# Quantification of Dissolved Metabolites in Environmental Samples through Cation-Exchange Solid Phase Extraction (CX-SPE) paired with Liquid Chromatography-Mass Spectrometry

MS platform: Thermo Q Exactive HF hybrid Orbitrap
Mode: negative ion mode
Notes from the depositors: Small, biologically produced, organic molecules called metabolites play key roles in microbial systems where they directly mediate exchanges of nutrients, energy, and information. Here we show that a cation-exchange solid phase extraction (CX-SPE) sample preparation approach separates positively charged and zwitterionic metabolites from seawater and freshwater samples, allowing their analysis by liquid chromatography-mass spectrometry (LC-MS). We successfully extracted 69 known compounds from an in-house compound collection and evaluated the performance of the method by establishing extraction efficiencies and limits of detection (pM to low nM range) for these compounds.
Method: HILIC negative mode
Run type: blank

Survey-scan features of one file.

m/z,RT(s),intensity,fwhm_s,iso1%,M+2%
90.009,359,2.7e5,7,-,-
198.078,359,2.4e5,8,-,-
175.062,359,2.3e5,8,-,-
146.072,359,2.3e5,8,-,-
172.062,359,2.3e5,8,-,-
177.078,359,2.1e5,8,-,-
162.067,359,2.0e5,7,-,-
93.008,359,2.0e5,8,-,-
189.078,359,2.0e5,7,-,-
116.024,359,1.8e5,7,-,-
89.013,359,1.8e5,5,-,-
162.078,359,1.8e5,8,-,-
185.083,359,1.7e5,6,-,-
121.040,359,1.6e5,8,-,-
161.083,359,1.5e5,7,-,-
156.056,359,1.3e5,4,-,-
161.046,359,1.3e5,8,-,-
210.079,359,1.3e5,7,-,-
135.056,359,1.1e5,9,-,-
146.035,359,1.0e5,11,-,-
133.040,359,9.9e4,8,-,-
228.089,359,9.2e4,14,-,-
115.029,359,9.1e4,13,-,-
84.008,359,9.0e4,39,-,-
174.067,359,9.0e4,12,-,-
239.106,359,8.0e4,16,-,-
230.105,359,7.7e4,11,-,-
148.062,359,7.1e4,16,-,-
117.045,359,7.0e4,17,-,-
211.074,359,6.7e4,11,-,-
176.057,359,6.4e4,19,-,-
242.105,359,6.4e4,12,-,-
255.101,359,6.3e4,14,-,-
155.035,359,5.9e4,17,-,-
243.100,359,5.9e4,14,-,-
158.035,359,5.8e4,8,-,-
95.060,359,5.8e4,47,-,-
187.098,359,5.2e4,38,-,-
170.046,359,5.1e4,15,-,-
187.073,359,4.9e4,16,-,-
